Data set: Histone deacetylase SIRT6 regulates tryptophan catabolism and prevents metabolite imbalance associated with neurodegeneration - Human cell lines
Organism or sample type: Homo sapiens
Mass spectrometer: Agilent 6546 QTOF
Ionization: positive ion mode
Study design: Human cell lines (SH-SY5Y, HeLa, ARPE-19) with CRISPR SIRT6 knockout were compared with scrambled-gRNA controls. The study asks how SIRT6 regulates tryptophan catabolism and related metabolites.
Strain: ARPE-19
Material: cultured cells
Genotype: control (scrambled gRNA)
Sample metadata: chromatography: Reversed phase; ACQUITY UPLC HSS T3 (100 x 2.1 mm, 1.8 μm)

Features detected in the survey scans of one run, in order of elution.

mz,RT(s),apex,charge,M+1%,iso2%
863.317,414,8.5e4,-,-,-
709.365,414,8.3e4,-,-,-
593.905,414,8.0e4,-,-,-
709.222,414,7.7e4,-,-,-
709.079,414,7.1e4,-,-,-
549.176,414,6.7e4,-,-,-
549.845,414,5.8e4,-,-,-
863.173,414,5.6e4,-,-,-
594.307,414,5.2e4,-,-,-
907.472,414,4.8e4,-,-,-
742.129,414,4.1e4,-,-,-
831.256,414,3.8e4,-,-,-
907.329,414,3.7e4,-,-,-
778.510,414,3.2e4,-,-,-
755.528,414,3.0e4,-,-,-
786.211,414,3.0e4,-,-,-
829.920,414,2.8e4,-,-,-
907.185,414,2.8e4,-,-,-
832.919,414,2.8e4,-,-,-
708.936,414,2.5e4,-,-,-
713.787,414,2.3e4,-,-,-
794.540,414,2.2e4,-,-,-
711.364,414,2.1e4,-,-,-
755.403,414,1.9e4,-,-,-
996.904,416,1.3e5,-,-,-
997.104,416,1.3e5,-,-,-
992.107,416,1.3e5,-,-,-
827.258,416,1.1e5,3,83,-
996.704,416,1.0e5,-,-,-
997.305,416,1.0e5,-,-,-
755.654,416,7.5e4,-,-,-
594.105,416,6.9e4,-,-,-
709.508,416,6.6e4,-,-,-
728.044,416,6.5e4,3,92,-
263.141,416,5.8e4,-,-,-
996.503,416,5.7e4,-,-,-
907.758,416,5.6e4,3,132,-
593.703,416,5.2e4,-,-,-
907.919,416,5.2e4,3,142,-
831.089,416,4.9e4,-,-,-
873.652,416,4.5e4,-,-,-
624.325,416,4.2e4,-,-,-
907.615,416,4.0e4,-,-,-
873.854,416,3.9e4,-,-,-
742.380,416,3.8e4,-,-,-
778.653,416,3.8e4,-,-,-
727.876,416,3.5e4,3,207,-
834.750,416,3.3e4,-,-,-
826.924,416,3.2e4,-,-,-
786.069,416,3.1e4,-,-,-
917.078,416,2.8e4,-,-,-
908.044,416,2.7e4,-,-,-
830.086,416,2.6e4,-,-,-
917.246,416,2.6e4,-,-,-
834.918,416,2.6e4,-,-,-
907.042,416,2.1e4,-,-,-
755.780,417,1.1e5,1,63,82
756.657,417,8.8e4,-,-,-
200.035,417,6.9e4,-,-,-
672.028,417,6.1e4,3,104,-
811.090,417,4.2e4,-,-,-
810.923,417,4.1e4,3,79,-
671.917,417,3.8e4,3,189,-
695.221,417,3.7e4,-,-,-
695.364,417,2.9e4,-,-,-
874.051,417,2.6e4,-,-,-
908.901,417,2.0e4,-,-,-
672.140,418,7.5e4,3,80,-
909.760,418,6.3e4,-,-,-
909.474,418,6.1e4,-,-,-
909.617,418,5.8e4,-,-,-
909.331,418,5.4e4,-,-,-
809.089,418,5.0e4,3,82,-
808.922,418,4.7e4,3,112,-
909.188,418,4.7e4,1,58,-
909.903,418,4.7e4,-,-,-
693.936,418,4.3e4,-,-,-
910.046,418,4.1e4,-,-,-
868.602,418,3.5e4,-,-,-
909.044,418,3.4e4,-,-,-
883.600,418,3.2e4,3,85,-
837.088,418,2.8e4,-,-,-
836.922,418,2.7e4,-,-,-
694.078,418,2.3e4,-,-,-
796.041,418,2.0e4,-,-,-
883.431,418,2.0e4,3,141,-
757.657,419,1.0e5,2,76,-
757.908,419,9.1e4,-,-,-
757.529,419,6.4e4,2,138,-
868.745,419,5.9e4,-,-,-
693.649,419,5.1e4,-,-,-
693.791,419,4.5e4,-,-,-
872.463,419,4.0e4,-,-,-
758.408,419,3.8e4,1,66,-
872.320,419,3.8e4,-,-,-
693.505,419,3.8e4,-,-,-
872.177,419,3.8e4,-,-,-
872.034,419,3.6e4,-,-,-
871.748,419,2.8e4,-,-,-
871.891,419,2.6e4,-,-,-
912.468,419,1.7e4,-,-,-
957.340,419,1.6e4,-,-,-
957.054,419,1.6e4,-,-,-
868.888,421,9.9e4,-,-,-
758.773,421,4.9e4,1,42,-
876.180,421,3.4e4,-,-,-
876.322,421,3.3e4,-,-,-
912.612,421,3.0e4,-,-,-
899.703,421,2.2e4,-,-,-
876.751,421,2.0e4,-,-,-
968.698,421,1.6e4,-,-,-
913.043,422,1.3e5,-,-,-
344.227,422,9.8e4,-,-,-
759.168,422,8.1e4,-,-,-
799.415,422,8.0e4,2,62,-
912.899,422,8.0e4,-,-,-
758.970,422,6.4e4,-,-,-
759.369,422,5.4e4,-,-,-
799.164,422,5.3e4,2,140,-
948.960,422,4.2e4,-,-,-
948.210,422,3.7e4,2,156,-
799.039,422,3.4e4,-,-,-
876.466,422,3.0e4,-,-,-
759.570,422,2.8e4,-,-,-
876.037,422,2.8e4,-,-,-
985.866,422,2.6e4,-,-,-
986.034,422,2.5e4,-,-,-
798.912,422,2.3e4,-,-,-
760.528,422,2.1e4,-,-,-
845.029,422,2.0e4,-,-,-
759.661,422,1.9e4,-,-,-
293.149,423,1.2e5,-,-,-
799.540,423,7.6e4,-,-,-
799.290,423,6.6e4,2,90,-
295.128,423,6.3e4,-,-,-
760.655,423,4.5e4,-,-,-
800.041,423,3.6e4,-,-,-
872.606,423,3.4e4,-,-,-
153.052,423,3.0e4,-,-,-
875.892,423,2.5e4,1,70,-
876.608,423,2.2e4,-,-,-
986.198,423,2.0e4,-,-,-
710.814,423,1.9e4,-,-,-
710.926,423,1.9e4,-,-,-
845.315,423,1.8e4,-,-,-
690.976,423,1.8e4,-,-,-
845.745,423,1.7e4,-,-,-
916.473,423,1.6e4,-,-,-
760.780,424,7.8e4,-,-,-
676.752,424,6.7e4,-,-,-
366.163,424,6.0e4,-,-,-
870.670,424,5.0e4,-,-,-
934.031,424,4.9e4,3,137,-
298.595,424,4.3e4,-,-,-
875.749,424,2.8e4,-,-,-
563.794,424,2.6e4,-,-,-
875.605,424,2.2e4,-,-,-
520.312,424,2.1e4,-,-,-
753.376,424,2.0e4,1,73,-
949.878,424,2.0e4,-,-,-
879.313,424,1.7e4,-,-,-
877.318,424,1.7e4,-,-,-
478.486,426,1.1e5,-,-,-
478.235,426,1.0e5,2,61,-
676.351,426,1.0e5,-,-,-
676.552,426,9.7e4,-,-,-
534.536,426,8.3e4,-,-,-
457.111,426,8.1e4,-,-,-
534.285,426,7.1e4,2,84,-
637.311,426,7.0e4,3,111,-
845.439,426,6.8e4,-,-,-
676.151,426,6.3e4,1,36,-
845.185,426,6.2e4,2,69,-
427.830,426,6.0e4,-,-,-
753.662,426,6.0e4,-,-,-
427.629,426,5.8e4,-,-,-
753.806,426,5.8e4,-,-,-
879.105,426,5.8e4,3,88,-
254.102,426,5.1e4,-,-,-
753.948,426,4.8e4,-,-,-
872.750,426,4.5e4,-,-,-
428.031,426,4.1e4,-,-,-
878.938,426,4.0e4,3,134,-
753.519,426,3.9e4,-,-,-
676.953,426,3.7e4,-,-,-
875.177,426,3.3e4,-,-,-
844.937,426,3.3e4,1,73,-
712.043,426,3.2e4,3,140,-
538.780,426,3.2e4,-,-,-
538.530,426,3.1e4,-,-,-
875.318,426,2.7e4,-,-,-
344.181,426,2.6e4,-,-,-
535.036,426,2.4e4,-,-,-
563.961,426,2.4e4,-,-,-
916.619,426,2.2e4,-,-,-
676.919,426,2.2e4,-,-,-
754.235,426,2.2e4,-,-,-
676.808,426,2.1e4,3,106,-
659.705,426,2.0e4,-,-,-
830.429,426,2.0e4,3,136,-
